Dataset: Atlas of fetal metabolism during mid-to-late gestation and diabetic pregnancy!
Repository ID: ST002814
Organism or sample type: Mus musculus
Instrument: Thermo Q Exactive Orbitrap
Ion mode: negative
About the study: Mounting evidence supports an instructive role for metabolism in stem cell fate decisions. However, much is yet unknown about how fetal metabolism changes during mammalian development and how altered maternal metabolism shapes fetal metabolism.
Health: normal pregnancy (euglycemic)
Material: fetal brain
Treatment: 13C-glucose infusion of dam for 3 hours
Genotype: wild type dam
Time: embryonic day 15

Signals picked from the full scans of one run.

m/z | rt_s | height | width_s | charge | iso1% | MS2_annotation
185.089 | 741 | 2.3e5 | 20 | - | - |
191.018 | 747 | 1.9e6 | 30 | - | - |
342.042 | 747 | 1.3e6 | 33 | 1 | 12 | C11H13NNaO10-
192.021 | 747 | 5.5e5 | 30 | - | - |
193.025 | 747 | 4.4e5 | 30 | - | - |
319.999 | 747 | 3.1e5 | 23 | 1 | 11 |
320.060 | 751 | 5.7e7 | 20 | 1 | 12 | C11H14NO10-
302.050 | 751 | 1.2e7 | 20 | 1 | 12 | C11H12NO9-
159.526 | 751 | 3.8e6 | 17 | 2 | 12 |
641.128 | 751 | 1.8e6 | 17 | 1 | 27 | C22H29N2O20-
240.050 | 751 | 1.2e6 | 17 | 1 | 12 |
663.111 | 751 | 9.6e5 | 17 | 1 | 25 |
216.049 | 751 | 7.1e5 | 17 | 1 | 9 |
128.525 | 751 | 3.5e5 | 17 | - | - |
418.037 | 751 | 3.3e5 | 23 | 1 | 13 |
110.023 | 751 | 3.1e5 | 20 | 1 | 5 |
146.044 | 751 | 3.0e5 | 20 | - | - |
111.007 | 751 | 3.0e5 | 17 | 1 | 11 |
419.985 | 754 | 6.3e5 | 20 | 1 | 22 |
320.076 | 754 | 2.8e5 | 20 | - | - |
166.052 | 757 | 9.8e5 | 17 | - | - |
364.024 | 761 | 2.3e5 | 33 | 1 | 12 |
194.904 | 767 | 1.0e6 | 50 | - | - |
173.102 | 781 | 5.6e6 | 26 | 1 | 7 |
195.084 | 781 | 6.7e5 | 26 | 1 | 7 |
131.081 | 781 | 3.9e5 | 26 | 1 | 5 |
369.195 | 781 | 2.7e5 | 20 | 1 | 14 | C12H26N8NaO4-
172.956 | 784 | 6.6e5 | 30 | - | - |
94.979 | 787 | 1.2e6 | 68 | - | - |
166.052 | 811 | 1.1e6 | 53 | - | - |
187.118 | 814 | 6.6e5 | 24 | 1 | 7 |
172.956 | 821 | 5.4e5 | 144 | - | - |
238.890 | 835 | 7.9e5 | 25 | - | - |
318.856 | 856 | 5.9e5 | 25 | - | - |
94.979 | 898 | 1.1e6 | 28 | - | - |
166.052 | 905 | 1.1e6 | 193 | - | - |
94.991 | 905 | 3.2e5 | 91 | - | - |
94.979 | 909 | 1.1e6 | 32 | - | - |
116.927 | 912 | 5.6e5 | 81 | - | - |
94.991 | 969 | 4.5e5 | 63 | - | - |
101.059 | 969 | 3.2e5 | 99 | - | - |
101.059 | 989 | 3.0e5 | 21 | - | - |
94.991 | 993 | 4.6e5 | 24 | - | - |
101.059 | 1010 | 3.1e5 | 59 | - | - |
94.991 | 1031 | 4.9e5 | 38 | - | - |
94.991 | 1065 | 5.1e5 | 65 | - | - |
100.984 | 1076 | 1.8e6 | 27 | - | - |
144.973 | 1082 | 8.5e5 | 14 | - | - |
100.984 | 1096 | 1.1e7 | 20 | 1 | 1 |
367.880 | 1096 | 8.2e5 | 31 | 1 | 6 |
612.792 | 1096 | 6.2e5 | 27 | 1 | 9 |
506.828 | 1096 | 4.2e5 | 34 | 1 | 8 |
400.865 | 1099 | 2.1e6 | 34 | 1 | 5 |
334.894 | 1099 | 1.3e6 | 34 | 1 | 4 |
347.883 | 1099 | 8.3e5 | 27 | 1 | 5 |
440.857 | 1099 | 5.5e5 | 34 | 1 | 6 |
824.720 | 1099 | 5.0e5 | 24 | 1 | 11 |
718.756 | 1099 | 3.6e5 | 24 | 1 | 12 |
665.774 | 1099 | 2.8e5 | 24 | 1 | 10 |
559.810 | 1099 | 2.7e5 | 24 | 1 | 10 |
930.684 | 1099 | 2.5e5 | 24 | 1 | 15 |
100.984 | 1103 | 1.3e7 | 24 | 1 | 1 |
122.966 | 1103 | 9.3e6 | 27 | 1 | 1 |
188.937 | 1103 | 5.4e6 | 24 | 1 | 2 |
166.955 | 1103 | 3.5e6 | 24 | 1 | 2 |
228.930 | 1103 | 3.5e6 | 24 | 1 | 3 |
184.966 | 1103 | 3.4e6 | 27 | 1 | 2 |
140.976 | 1103 | 2.9e6 | 27 | 1 | 1 |
144.974 | 1103 | 2.2e6 | 27 | 1 | 2 |
162.958 | 1103 | 2.1e6 | 21 | 1 | 1 |
206.948 | 1103 | 1.8e6 | 21 | 1 | 2 |
294.902 | 1103 | 1.6e6 | 34 | 1 | 5 |
312.912 | 1103 | 4.7e5 | 34 | 1 | 4 |
171.958 | 1103 | 4.2e5 | 27 | - | - |
272.920 | 1103 | 3.6e5 | 24 | - | - |
80.010 | 1103 | 3.6e5 | 31 | - | - |
138.939 | 1106 | 4.0e5 | 10 | - | - |
408.852 | 1109 | 3.0e5 | 14 | - | - |
355.871 | 1109 | 2.3e5 | 14 | - | - |
416.839 | 1113 | 5.9e5 | 14 | - | - |
310.876 | 1113 | 5.6e5 | 17 | - | - |
350.868 | 1113 | 3.7e5 | 14 | - | - |
244.904 | 1116 | 8.5e5 | 17 | - | - |
432.813 | 1116 | 3.6e5 | 14 | - | - |
204.911 | 1120 | 2.1e6 | 24 | 1 | 2 |
326.849 | 1120 | 3.8e5 | 14 | - | - |
72.968 | 1124 | 3.4e6 | 14 | - | - |
260.878 | 1124 | 6.8e5 | 31 | - | - |
94.991 | 1124 | 4.0e5 | 27 | - | - |
182.929 | 1127 | 2.6e6 | 34 | 1 | 2 |
200.940 | 1127 | 1.0e6 | 34 | 1 | 3 |
156.950 | 1127 | 6.6e5 | 38 | - | - |
342.823 | 1127 | 3.5e5 | 28 | - | - |
138.940 | 1130 | 4.3e6 | 38 | 1 | 1 |
282.886 | 1130 | 2.9e5 | 31 | - | - |
116.971 | 1130 | 2.4e5 | 13 | - | - |
72.968 | 1134 | 6.6e6 | 34 | - | - |
220.885 | 1134 | 4.3e6 | 31 | 1 | 2 |
276.852 | 1134 | 1.2e6 | 24 | 1 | 3 |
358.797 | 1134 | 5.8e5 | 27 | - | - |
